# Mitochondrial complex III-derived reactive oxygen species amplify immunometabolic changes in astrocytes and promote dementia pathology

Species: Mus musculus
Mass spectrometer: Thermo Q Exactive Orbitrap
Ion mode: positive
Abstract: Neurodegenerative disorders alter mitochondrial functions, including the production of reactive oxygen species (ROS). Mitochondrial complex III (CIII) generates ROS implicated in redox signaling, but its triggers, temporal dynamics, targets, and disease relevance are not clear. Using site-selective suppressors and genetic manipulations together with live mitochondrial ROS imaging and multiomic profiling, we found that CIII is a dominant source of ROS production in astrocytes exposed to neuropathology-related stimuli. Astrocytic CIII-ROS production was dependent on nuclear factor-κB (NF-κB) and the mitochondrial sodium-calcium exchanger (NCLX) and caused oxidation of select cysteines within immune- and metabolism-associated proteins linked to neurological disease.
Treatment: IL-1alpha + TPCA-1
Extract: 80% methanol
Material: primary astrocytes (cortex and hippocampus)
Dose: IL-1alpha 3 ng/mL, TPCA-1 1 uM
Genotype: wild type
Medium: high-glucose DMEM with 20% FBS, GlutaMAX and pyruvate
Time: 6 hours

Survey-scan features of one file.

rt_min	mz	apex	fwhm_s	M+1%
6.97	350.712	8.2e4	10	28
6.97	285.164	8.0e4	7	-
6.97	516.261	7.5e4	10	31
6.97	554.216	7.4e4	5	-
6.97	257.123	7.1e4	15	-
6.97	329.141	5.6e4	10	-
6.97	289.068	5.2e4	16	-
6.97	744.379	4.9e4	5	-
6.97	252.048	4.0e4	17	-
6.99	438.241	4.4e5	12	28
6.99	460.223	2.5e5	11	39
6.99	204.131	1.9e5	16	-
6.99	591.304	1.3e5	8	-
6.99	700.417	1.1e5	8	57
6.99	118.122	1.1e5	8	-
6.99	349.176	1.0e5	15	-
6.99	145.049	8.7e4	17	-
6.99	427.244	8.5e4	8	86
6.99	382.210	7.8e4	5	-
6.99	87.093	7.6e4	15	-
6.99	351.213	7.2e4	7	32
6.99	204.139	6.3e4	15	-
6.99	373.321	5.1e4	8	-
7.01	293.074	2.0e5	13	-
7.01	520.232	1.1e5	12	42
7.01	731.604	6.5e4	7	-
7.01	158.117	5.3e4	13	-
7.01	350.171	5.3e4	7	-
7.01	181.162	5.2e4	24	-
7.01	259.190	5.1e4	10	-
7.01	834.597	4.3e4	7	-
7.03	204.115	3.3e5	5	-
7.03	592.306	9.8e4	8	45
7.03	382.711	6.6e4	5	-
7.03	217.092	5.8e4	11	-
7.03	98.060	5.5e4	19	-
7.03	172.169	4.9e4	11	-
7.03	127.122	3.9e4	16	-
7.05	334.100	5.1e4	16	-
7.07	197.000	1.8e5	20	-
7.07	196.003	1.1e5	20	-
7.09	118.080	2.0e5	12	-
7.09	223.165	1.4e5	11	-
7.09	119.092	9.7e4	15	-
7.09	118.078	8.8e4	7	-
7.09	321.201	8.5e4	11	-
7.09	118.096	8.0e4	6	-
7.09	192.101	5.2e4	11	-
7.09	218.138	4.2e4	9	-
7.09	460.238	3.6e4	8	-
7.09	249.081	3.4e4	9	-
7.11	156.042	3.4e5	10	-
7.11	400.079	4.2e4	10	-
7.11	329.005	3.8e4	9	-
7.13	209.092	3.4e5	15	12
7.13	235.165	2.8e5	10	-
7.13	264.081	2.3e5	10	-
7.13	247.003	1.2e5	11	-
7.13	177.136	1.1e5	15	-
7.13	257.146	7.8e4	6	-
7.13	165.057	6.4e4	34	-
7.13	192.065	5.1e4	13	-
7.13	461.196	5.1e4	7	-
7.13	125.107	4.0e4	11	-
7.13	471.155	3.9e4	7	-
7.13	203.006	3.5e4	9	-
7.15	283.113	2.1e5	10	-
7.15	395.163	2.1e5	13	26
7.15	324.090	1.2e5	10	-
7.15	128.953	8.8e4	10	-
7.15	241.103	8.0e4	11	-
7.15	319.079	3.9e4	9	-
7.15	548.239	3.6e4	11	-
7.15	182.032	3.6e4	11	-
7.15	128.143	3.2e4	5	-
7.17	118.092	3.0e5	13	10
7.17	184.096	1.1e5	13	-
7.17	223.041	8.4e4	12	-
7.17	378.085	7.9e4	13	-
7.17	315.056	7.1e4	23	-
7.17	362.046	6.4e4	11	-
7.17	265.051	6.3e4	15	-
7.17	302.108	5.3e4	9	-
7.17	263.027	4.7e4	10	-
7.17	294.114	4.7e4	16	-
7.17	221.115	4.4e4	16	-
7.19	373.181	3.8e5	17	28
7.19	243.103	3.2e5	12	6
7.19	202.107	2.4e5	13	-
7.19	332.096	1.4e5	12	-
7.19	248.169	5.0e4	76	-
7.19	455.171	4.2e4	6	-
7.19	346.072	4.0e4	24	-
7.19	155.081	3.4e4	16	-
7.21	307.043	3.8e5	15	10
7.21	269.087	3.6e5	13	13
7.21	207.081	1.9e5	16	-
7.21	389.150	1.7e5	34	-
7.21	336.124	6.1e4	37	-
7.21	165.043	5.6e4	27	-
7.21	382.094	4.4e4	16	-
7.21	296.095	4.4e4	15	-
7.21	406.126	4.2e4	20	-
7.21	278.170	4.1e4	12	-
7.23	258.073	1.4e5	17	-
7.23	327.140	9.4e4	15	-
7.25	132.115	1.2e5	12	-
7.25	220.069	8.9e4	13	-
7.25	229.227	6.2e4	17	-
7.25	516.261	5.6e4	16	-
7.25	138.049	5.5e4	13	-
7.25	112.039	4.1e4	7	-
7.25	258.119	3.9e4	22	-
7.27	132.090	1.4e5	7	-
7.27	132.111	1.4e5	16	-
7.27	86.099	1.0e5	13	-
7.27	232.102	5.3e4	15	-
7.27	673.308	5.1e4	12	-
7.27	125.027	3.6e4	7	-
7.27	95.044	3.2e4	17	-
7.29	180.076	2.1e5	12	-
7.29	520.232	1.3e5	15	46
7.29	427.106	6.6e4	33	-
7.29	531.408	6.5e4	5	-
7.29	87.093	6.1e4	11	-
7.29	542.226	5.7e4	11	-
7.29	569.323	5.5e4	5	-
7.29	86.093	5.3e4	9	-
7.29	439.229	5.2e4	10	77
7.29	146.092	4.9e4	13	-
7.29	744.381	4.8e4	10	-
7.29	558.188	4.3e4	10	-
7.29	217.129	3.7e4	10	-
7.29	812.541	3.4e4	11	-
7.31	348.173	3.9e5	15	25
7.31	257.116	3.5e5	37	-
7.31	256.120	3.3e5	38	-
7.31	460.223	2.6e5	15	37
7.31	138.066	2.4e5	11	-
7.31	174.123	2.4e5	15	-
7.31	236.074	2.3e5	40	-
7.31	367.168	2.1e5	17	31
7.31	214.091	2.1e5	38	-
7.31	383.142	1.8e5	13	23
7.31	405.124	1.5e5	17	-
7.31	427.745	7.8e4	9	-
7.31	350.712	7.7e4	10	58
7.31	115.075	7.1e4	11	-
7.31	285.164	6.1e4	10	-
7.31	307.147	5.9e4	7	-
7.31	239.111	5.3e4	11	-
7.31	140.107	5.1e4	98	-
7.31	427.176	4.5e4	16	-
7.31	312.068	4.1e4	7	-
7.31	451.156	3.7e4	12	-
7.31	240.027	3.7e4	13	-
7.33	132.113	1.5e5	13	-
7.33	591.304	1.5e5	11	45
7.33	700.418	1.2e5	12	62
7.33	382.210	8.4e4	10	63
7.33	428.244	8.2e4	10	-
7.33	427.244	7.9e4	10	-
7.33	329.142	7.8e4	15	-
7.33	199.084	7.3e4	11	-
7.33	80.049	7.0e4	56	-
7.33	498.250	6.9e4	11	-
7.33	334.100	5.6e4	13	-
7.33	403.177	4.5e4	20	-
7.33	438.730	4.1e4	7	-
7.33	536.206	4.0e4	11	-
7.33	370.232	3.8e4	11	-
7.33	177.069	3.7e4	9	-
7.35	132.110	2.4e5	11	-
7.35	274.113	1.5e5	20	-
7.35	153.090	9.1e4	66	-
7.35	222.079	5.5e4	10	-
7.35	390.152	5.2e4	20	-
7.35	380.114	4.8e4	34	-
7.35	438.229	4.1e4	6	-
7.35	75.031	4.0e4	7	-
7.35	123.091	3.7e4	7	-
7.35	544.344	3.7e4	11	-
7.35	82.065	3.7e4	11	-
7.35	273.129	3.4e4	12	-
7.37	117.113	1.4e5	79	-
7.37	350.171	4.8e4	13	-
7.37	258.093	4.7e4	23	-
7.37	365.158	3.7e4	11	-
7.39	84.081	1.6e5	230	-
7.39	132.081	6.3e4	11	-
7.39	178.053	5.9e4	14	-
7.39	374.105	5.5e4	12	-
7.39	252.047	4.6e4	17	-
7.39	451.138	3.7e4	27	-
7.39	315.139	3.2e4	6	-
7.41	407.223	2.4e5	10	29
7.41	429.205	8.8e4	10	-
7.41	489.213	6.7e4	9	36
7.41	449.158	5.9e4	28	46
7.41	334.050	4.3e4	21	-
7.41	155.087	3.2e4	60	-
7.41	602.235	3.1e4	11	-
7.43	317.155	9.3e4	11	-
7.43	358.131	8.8e4	11	-
7.43	276.128	7.4e4	10	-
7.43	491.193	3.9e4	7	-
7.43	418.140	3.8e4	9	-
7.43	112.039	3.3e4	141	-
7.43	706.536	3.3e4	42	-
7.43	150.112	3.2e4	50	-
7.45	318.077	1.9e5	16	21
7.45	168.063	1.8e5	10	-
7.45	133.108	1.5e5	9	-
7.45	416.211	6.0e4	13	-
7.45	336.149	5.6e4	10	-
7.45	258.068	3.9e4	22	-
7.45	238.071	3.7e4	13	-
7.45	400.079	3.5e4	10	-
7.45	216.058	3.2e4	5	-
7.47	138.055	2.2e5	16	9
7.47	160.108	1.1e5	10	-
7.47	378.085	6.9e4	14	40
7.47	165.044	6.5e4	30	-
7.47	298.110	5.3e4	9	-
7.47	164.930	4.0e4	49	-
7.47	440.122	3.4e4	6	-
7.50	243.011	4.5e4	10	-
7.52	227.037	2.3e5	11	12
7.52	246.082	1.8e5	13	-
7.52	89.060	4.7e4	99	-
7.52	226.085	3.3e4	42	-
7.54	178.086	3.4e5	13	8
7.54	128.953	1.3e5	16	-
7.56	223.041	1.6e5	46	25
7.56	329.006	9.0e4	13	-
7.56	306.028	6.3e4	15	-
7.56	348.038	5.0e4	23	-
7.56	205.085	4.2e4	14	-
7.56	214.064	3.9e4	13	-
7.56	288.030	3.7e4	27	-
7.56	206.067	3.3e4	15	-
7.58	247.003	2.7e5	15	13
7.58	349.124	6.3e4	10	-
7.58	207.028	6.0e4	19	-
7.58	225.020	5.0e4	24	-
7.58	182.032	3.5e4	53	-
7.58	350.017	3.3e4	15	-
7.60	90.091	3.2e5	15	-
7.60	328.138	2.9e5	14	-
7.60	350.120	9.8e4	14	-
7.60	245.160	7.0e4	14	-
7.60	294.085	4.2e4	13	-
7.62	170.117	1.7e5	14	-
7.62	194.084	1.3e5	16	-
7.62	451.080	3.8e4	10	-
7.62	267.031	3.1e4	18	-
7.64	194.117	2.5e5	89	-
7.64	309.069	1.8e5	21	21
7.64	276.144	3.7e4	21	-
7.67	287.087	4.0e5	18	18
7.67	328.113	2.2e5	18	24
7.67	206.094	7.7e4	16	-
7.67	391.072	6.5e4	14	-
7.67	491.176	5.6e4	9	-
7.67	143.072	3.6e4	15	-
7.67	325.043	3.2e4	19	-
7.69	112.050	2.0e5	14	-
7.69	350.095	1.3e5	20	22
7.69	580.206	5.8e4	10	-
7.69	480.102	5.1e4	14	-
7.69	453.137	4.9e4	13	-
7.69	265.034	3.9e4	13	-
7.69	437.140	3.7e4	9	-
7.71	146.060	3.6e5	15	11
7.71	249.060	3.6e5	16	15
7.71	244.092	3.4e5	14	13
7.71	266.074	2.6e5	11	-
7.71	144.081	2.3e5	14	11
7.71	302.145	1.3e5	11	-
7.71	244.079	1.0e5	19	-
7.71	227.079	6.3e4	9	-
7.71	230.139	5.1e4	64	-
7.71	602.188	4.5e4	8	-
7.71	581.209	3.6e4	8	-
7.71	496.076	3.5e4	11	51
7.71	213.054	3.4e4	15	-
7.71	246.123	3.2e4	11	-
7.73	398.099	2.1e5	13	24
7.73	118.065	2.0e5	14	12
7.73	376.117	2.0e5	11	30
7.73	159.091	2.0e5	14	-
7.73	525.168	1.3e5	9	45
7.73	132.081	1.0e5	15	-
7.73	170.060	8.3e4	15	-
7.73	250.050	6.9e4	13	-
7.73	270.148	6.9e4	13	-
7.73	191.085	5.9e4	10	-
7.73	547.150	5.5e4	9	-
7.73	243.053	5.1e4	9	-
7.73	160.076	3.4e4	13	-
7.73	74.023	3.1e4	18	-
7.75	273.075	3.1e5	14	12
7.75	151.058	2.6e5	13	-
7.75	343.060	2.2e5	11	21
7.75	295.056	1.7e5	16	21
7.75	470.129	1.2e5	9	24
7.75	316.136	9.2e4	15	-
7.75	396.042	8.2e4	14	30
7.75	436.138	7.8e4	14	-
7.75	165.044	7.2e4	73	-
7.75	184.062	6.8e4	109	-
7.75	130.065	6.7e4	18	-
7.75	224.112	6.4e4	15	-
7.75	282.048	6.4e4	10	-
7.75	441.037	4.2e4	13	-
7.75	381.099	4.1e4	11	-
7.75	492.111	4.0e4	9	-
7.75	241.227	3.5e4	48	-
7.77	321.078	2.8e5	10	21
7.77	294.154	2.7e5	20	14
7.77	194.022	2.6e5	15	-
7.77	102.055	2.4e5	24	-
7.77	254.080	1.0e5	15	-
7.77	425.063	5.9e4	14	-
7.77	221.092	4.7e4	14	-
7.77	134.031	4.6e4	14	-
7.77	276.025	3.9e4	15	-
7.77	312.070	3.7e4	19	-
7.77	205.105	3.6e4	21	-
7.77	331.064	3.4e4	21	-
7.77	514.093	3.2e4	6	-
7.79	150.063	1.8e5	15	-
7.79	336.033	1.4e5	19	19
7.79	270.004	9.6e4	18	-
7.79	256.027	9.1e4	19	-
7.79	150.066	8.5e4	13	-
7.79	120.055	7.4e4	104	-
7.79	313.055	5.5e4	18	-
7.79	569.132	4.5e4	9	-
7.79	333.012	3.9e4	19	-
7.79	420.093	3.1e4	9	-
7.81	186.076	3.3e4	49	-
7.83	255.031	6.7e4	23	-
7.87	114.055	2.2e5	15	-
7.87	206.067	3.3e4	21	-
7.90	201.052	4.4e4	10	-
7.90	195.121	3.6e4	55	-
7.90	282.119	3.4e4	15	-
7.92	372.185	7.0e4	14	-
7.92	378.049	4.4e4	23	-
7.94	118.122	3.4e4	59	-
7.94	419.025	3.3e4	17	-
7.96	277.014	2.3e5	17	16
7.96	314.969	4.2e4	16	-
7.96	327.067	4.2e4	14	-
7.96	359.016	4.1e4	17	-
7.96	324.038	3.6e4	15	-
7.98	195.011	1.5e5	17	10
7.98	135.003	1.4e5	16	-
7.98	165.045	8.4e4	16	-
7.98	243.983	7.2e4	21	-
7.98	316.036	4.3e4	15	-
7.98	227.087	3.8e4	31	-
7.98	235.003	3.6e4	17	-
7.98	449.036	3.2e4	16	-
8.00	305.162	2.0e5	15	10
8.00	307.024	1.1e5	14	-
8.00	166.072	5.4e4	20	-
8.00	339.132	5.2e4	10	-
8.00	146.117	3.4e4	33	-
8.00	369.012	3.3e4	14	-
8.02	263.027	1.4e5	23	-
8.02	158.117	6.3e4	29	-
8.02	166.107	5.9e4	22	-
8.02	309.041	4.8e4	25	-
8.02	304.166	4.7e4	16	-
8.02	341.031	4.6e4	16	-
8.02	337.072	4.2e4	19	-
8.02	240.027	3.7e4	46	-
8.02	147.076	3.3e4	29	-
8.04	253.051	8.6e4	19	24
8.04	339.052	7.5e4	17	30
8.04	203.006	7.5e4	24	-
8.04	366.049	5.7e4	16	-
8.04	214.056	3.5e4	31	-
8.04	222.000	3.3e4	25	-
8.06	367.033	5.2e4	14	-
8.06	230.087	3.8e4	12	-
8.06	273.993	3.7e4	14	-
8.06	244.033	3.6e4	25	-
8.06	266.053	3.5e4	21	-
8.06	297.041	3.3e4	20	-
8.08	295.062	1.2e5	16	26
8.08	337.022	5.1e4	21	-
8.08	438.057	3.4e4	19	-
8.10	164.037	4.5e4	14	-
8.10	228.097	4.3e4	14	-
8.10	262.977	3.7e4	42	-
8.12	157.061	6.4e4	14	-
8.12	155.081	4.5e4	26	-
